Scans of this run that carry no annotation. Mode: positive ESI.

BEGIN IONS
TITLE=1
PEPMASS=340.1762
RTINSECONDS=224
337.6678 999
END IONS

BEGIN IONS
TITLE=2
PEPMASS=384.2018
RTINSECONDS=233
133.0846 122
177.1114 121
205.1270 210
384.2020 999
END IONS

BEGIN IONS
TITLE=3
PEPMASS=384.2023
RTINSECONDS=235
227.0568 201
245.0669 184
381.6783 175
384.2016 999
END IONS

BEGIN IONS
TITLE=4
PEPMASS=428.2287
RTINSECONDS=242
133.0851 65
425.7253 102
428.2289 999
END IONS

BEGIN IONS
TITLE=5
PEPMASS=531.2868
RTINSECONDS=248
481.2588 39
528.2802 55
528.7771 113
529.2856 59
531.2874 999
END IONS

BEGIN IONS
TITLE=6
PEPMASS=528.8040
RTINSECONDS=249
133.0824 582
177.1170 552
393.2128 612
449.2375 552
493.2769 999
506.2639 743
END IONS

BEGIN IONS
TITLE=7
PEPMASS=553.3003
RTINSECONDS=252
550.2914 70
550.7905 60
553.3016 999
END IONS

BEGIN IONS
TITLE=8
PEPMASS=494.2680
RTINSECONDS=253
144.0745 55
177.1107 49
233.0771 52
277.0959 40
491.2577 82
491.7649 52
494.2697 999
END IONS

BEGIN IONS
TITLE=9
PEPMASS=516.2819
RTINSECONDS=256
144.0735 86
177.1142 104
513.2675 58
516.2798 999
END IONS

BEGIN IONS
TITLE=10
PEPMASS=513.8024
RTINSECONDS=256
144.0727 645
177.1102 999
END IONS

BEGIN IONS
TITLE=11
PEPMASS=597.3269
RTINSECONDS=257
437.2410 54
481.2682 61
594.8204 84
595.3071 103
595.8268 66
597.3251 999
END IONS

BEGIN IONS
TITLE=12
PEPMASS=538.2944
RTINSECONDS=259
133.0864 59
144.0751 42
166.0924 44
177.1086 50
535.7874 44
538.2921 999
END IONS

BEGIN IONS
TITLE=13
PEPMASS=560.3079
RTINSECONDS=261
133.0868 42
166.0863 34
177.1118 31
233.0673 36
557.8002 42
558.2851 27
560.3089 999
END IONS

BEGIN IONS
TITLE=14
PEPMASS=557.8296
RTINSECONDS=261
133.0857 940
166.0896 999
177.1089 914
221.1366 605
END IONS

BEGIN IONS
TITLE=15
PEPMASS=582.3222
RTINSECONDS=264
133.0870 48
166.0902 32
177.1099 30
579.3019 68
579.8177 26
582.3204 999
END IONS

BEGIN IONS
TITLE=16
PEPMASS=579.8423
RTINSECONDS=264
133.0840 999
144.0775 822
166.0909 675
177.1142 796
188.1010 644
END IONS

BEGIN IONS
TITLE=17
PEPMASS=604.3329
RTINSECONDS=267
133.0871 62
166.0880 40
177.1083 49
601.3298 52
601.8198 41
604.3343 999
END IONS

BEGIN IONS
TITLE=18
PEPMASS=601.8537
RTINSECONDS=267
133.0818 999
144.0740 723
166.0873 841
600.2991 861
END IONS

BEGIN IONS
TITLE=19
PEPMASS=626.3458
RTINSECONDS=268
144.0770 19
166.0921 28
177.1099 26
623.3430 38
623.8336 23
624.3397 18
626.3459 999
END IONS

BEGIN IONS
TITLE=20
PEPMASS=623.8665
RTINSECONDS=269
133.0844 866
144.0749 999
166.0895 370
177.1086 582
188.0983 425
221.1342 346
END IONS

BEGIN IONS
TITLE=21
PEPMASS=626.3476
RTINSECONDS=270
133.0855 101
144.0760 98
188.1037 52
623.3237 72
626.3469 999
END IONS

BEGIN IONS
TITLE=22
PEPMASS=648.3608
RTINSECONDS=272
133.0842 58
144.0762 45
166.0839 29
177.1081 34
645.3482 31
648.3604 999
END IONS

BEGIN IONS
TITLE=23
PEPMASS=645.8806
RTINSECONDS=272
133.0848 636
144.0743 999
166.0912 950
177.1119 853
221.1339 501
END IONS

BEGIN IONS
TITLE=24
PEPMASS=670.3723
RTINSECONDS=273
133.0847 48
144.0718 33
166.0912 64
177.1067 50
667.3623 33
667.8718 32
670.3732 999
END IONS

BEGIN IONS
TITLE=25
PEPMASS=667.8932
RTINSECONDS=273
133.0836 999
144.0782 668
166.0852 278
177.1106 436
188.1024 276
210.1110 427
435.2280 271
END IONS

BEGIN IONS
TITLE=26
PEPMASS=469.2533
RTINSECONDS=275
133.0826 128
145.0149 220
166.0827 264
177.1104 288
189.0464 193
214.9186 141
221.1432 174
233.0682 280
259.0795 138
277.0952 177
284.1380 186
452.9006 163
467.2478 675
469.2510 999
END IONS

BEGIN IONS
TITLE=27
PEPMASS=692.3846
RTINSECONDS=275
133.0830 39
144.0771 29
166.0881 43
177.1127 37
221.1314 34
689.3751 51
692.3891 999
END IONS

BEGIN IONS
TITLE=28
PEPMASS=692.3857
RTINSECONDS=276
133.0845 53
144.0733 45
166.0887 51
177.1166 55
188.0989 44
692.3869 999
END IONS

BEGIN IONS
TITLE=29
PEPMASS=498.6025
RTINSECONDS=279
133.0833 97
144.0735 125
163.0270 73
166.0912 89
177.1087 88
188.0993 79
189.0403 66
196.0776 136
207.0515 87
221.1272 114
233.0682 141
240.1079 87
277.0903 109
321.1239 66
496.5960 465
496.9316 409
498.6022 999
END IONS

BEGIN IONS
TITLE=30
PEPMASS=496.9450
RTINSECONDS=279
133.0847 999
139.0316 282
144.0744 858
145.0182 270
152.0538 317
166.0873 541
174.0686 388
177.1103 482
188.1010 304
189.0388 408
207.0455 331
210.1142 287
218.0912 267
233.0661 643
240.1065 262
277.0860 445
284.1380 270
463.2477 262
481.9349 282
END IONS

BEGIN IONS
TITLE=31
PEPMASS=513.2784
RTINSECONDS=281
133.0850 73
144.0753 256
145.0784 61
166.0892 100
177.1112 152
188.0997 129
189.0441 118
207.0545 79
210.1117 73
221.1345 132
233.0677 80
251.0818 81
277.0936 72
481.2668 65
496.9251 72
511.2738 639
511.6070 601
513.2786 999
END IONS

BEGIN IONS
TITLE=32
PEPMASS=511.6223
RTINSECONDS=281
133.0851 947
144.0761 913
166.0881 711
174.0680 331
177.1108 999
188.1040 723
210.1141 340
221.1382 576
232.1331 356
233.0662 640
251.0808 530
262.1277 383
277.0939 751
391.1793 356
END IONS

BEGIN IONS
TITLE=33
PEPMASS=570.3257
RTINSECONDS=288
133.0864 999
144.0739 743
166.0868 743
175.0883 336
177.1121 666
210.1128 569
221.1364 378
232.1255 254
287.1431 256
END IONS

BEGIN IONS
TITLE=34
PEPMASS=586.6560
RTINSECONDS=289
133.0861 97
144.0765 157
166.0882 74
177.1115 121
188.1003 67
232.1287 66
570.3045 39
584.6522 231
584.9847 259
586.6560 999
END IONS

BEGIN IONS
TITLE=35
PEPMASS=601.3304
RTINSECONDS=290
133.0864 124
144.0742 109
166.0865 81
177.1084 67
188.1004 54
232.1290 82
233.0645 41
254.1417 41
375.1943 81
599.3253 202
599.6583 138
601.3289 999
END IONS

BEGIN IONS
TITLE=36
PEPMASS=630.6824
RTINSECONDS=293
133.0853 91
144.0765 221
166.0902 82
177.1102 102
188.1030 94
221.1341 82
235.7879 90
613.3237 55
628.6759 218
629.0126 94
630.6832 999
END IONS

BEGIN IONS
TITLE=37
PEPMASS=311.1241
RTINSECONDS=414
211.2058 43
268.2607 999
269.2628 162
END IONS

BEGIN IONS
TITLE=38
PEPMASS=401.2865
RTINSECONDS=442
142.9351 21
146.0816 15
282.2774 274
283.2797 105
399.1754 65
401.2863 999
END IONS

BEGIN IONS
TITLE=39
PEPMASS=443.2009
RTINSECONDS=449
142.9373 192
363.2411 94
383.1680 41
437.2016 37
443.2015 999
END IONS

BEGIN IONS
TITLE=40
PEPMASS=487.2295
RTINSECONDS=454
142.9382 101
352.3108 20
363.2479 23
365.1452 45
367.2826 53
383.1554 88
401.1642 95
407.2739 45
419.1760 164
420.1794 33
437.1876 56
438.1860 21
487.2296 999
END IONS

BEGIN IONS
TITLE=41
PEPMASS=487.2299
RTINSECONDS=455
133.0835 74
142.9365 100
177.1136 58
365.1415 175
367.2762 139
368.2761 53
383.1516 227
384.1555 100
401.1676 267
402.1703 92
407.2661 97
419.1747 403
420.1727 121
437.1855 136
487.2283 999
END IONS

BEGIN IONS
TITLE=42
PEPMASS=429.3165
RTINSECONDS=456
225.1528 26
308.2913 175
309.2959 57
429.3155 999
END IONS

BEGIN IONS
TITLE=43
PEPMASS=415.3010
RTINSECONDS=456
136.9212 108
154.9319 28
172.9467 38
333.1369 23
415.3004 999
END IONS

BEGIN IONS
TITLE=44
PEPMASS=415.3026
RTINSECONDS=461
136.9224 114
154.9346 41
333.1460 17
369.1626 31
372.1697 25
415.3012 999
END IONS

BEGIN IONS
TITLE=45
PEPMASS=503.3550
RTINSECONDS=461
133.0857 44
407.3384 31
503.3553 999
END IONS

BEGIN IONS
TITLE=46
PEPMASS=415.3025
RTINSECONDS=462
136.9208 126
154.9333 44
333.1408 35
351.1509 51
369.1636 40
387.1575 28
415.3024 999
END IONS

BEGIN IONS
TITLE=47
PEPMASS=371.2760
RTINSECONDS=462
136.9230 53
281.2475 257
282.2464 62
282.2749 80
371.2768 999
END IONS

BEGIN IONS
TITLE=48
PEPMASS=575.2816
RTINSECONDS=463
455.3314 86
495.3085 51
575.2838 999
END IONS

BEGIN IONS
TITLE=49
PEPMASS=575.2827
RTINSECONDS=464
455.3344 134
495.3268 33
575.2824 999
END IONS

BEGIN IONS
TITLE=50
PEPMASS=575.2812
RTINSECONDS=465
455.3295 106
456.3325 31
495.3171 54
575.2826 999
END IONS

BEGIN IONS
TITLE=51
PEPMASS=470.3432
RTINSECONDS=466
217.1001 21
269.1493 23
470.3423 999
END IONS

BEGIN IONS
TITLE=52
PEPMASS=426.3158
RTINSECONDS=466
173.0772 18
322.3072 215
323.3095 46
426.3163 999
END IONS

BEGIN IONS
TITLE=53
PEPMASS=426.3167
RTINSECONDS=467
307.2594 29
322.3081 156
323.3071 68
426.3166 999
END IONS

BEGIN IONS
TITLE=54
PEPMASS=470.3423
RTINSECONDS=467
468.7944 36
470.3422 999
END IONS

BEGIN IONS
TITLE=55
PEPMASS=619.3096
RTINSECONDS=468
131.0089 6
142.9371 5
239.0811 5
265.0991 7
283.1093 6
499.3584 57
500.3616 29
501.3703 10
515.3660 6
539.3481 20
617.2880 6
619.3102 999
END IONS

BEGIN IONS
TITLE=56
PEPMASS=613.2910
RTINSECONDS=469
145.0163 51
184.0719 79
233.0699 177
259.0830 72
277.0920 50
489.3084 163
490.3064 51
533.3342 418
534.3358 125
535.3430 62
613.2927 999
END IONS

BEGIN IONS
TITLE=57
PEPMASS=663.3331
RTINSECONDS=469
124.0816 9
371.1659 8
543.3853 38
544.3852 17
561.3963 8
563.4034 13
583.3679 10
661.4528 17
663.3356 999
END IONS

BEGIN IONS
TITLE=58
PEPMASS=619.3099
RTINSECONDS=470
133.0863 9
265.1024 12
499.3611 86
500.3694 24
501.3663 11
539.3477 18
619.3107 999
END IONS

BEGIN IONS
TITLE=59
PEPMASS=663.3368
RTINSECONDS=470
543.3842 36
544.3855 13
545.3832 9
661.4516 8
663.3358 999
END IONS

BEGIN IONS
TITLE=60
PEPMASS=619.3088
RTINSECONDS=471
499.3610 53
500.3677 37
617.3640 38
619.3110 999
END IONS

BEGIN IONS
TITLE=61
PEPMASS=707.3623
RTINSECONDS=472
587.4161 42
606.4344 35
607.4263 33
707.3625 999
END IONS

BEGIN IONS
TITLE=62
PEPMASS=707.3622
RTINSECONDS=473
133.0841 12
587.4078 24
588.4145 10
605.4189 11
606.4243 17
607.4288 15
705.4227 12
707.3621 999
END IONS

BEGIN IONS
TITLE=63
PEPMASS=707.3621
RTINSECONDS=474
177.1087 31
587.4113 35
607.4353 27
705.4235 34
707.3621 999
END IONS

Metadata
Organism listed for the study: Homo sapiens
Acquired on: maXis
Sample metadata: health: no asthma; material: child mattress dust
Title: Mattress Dust
Accession: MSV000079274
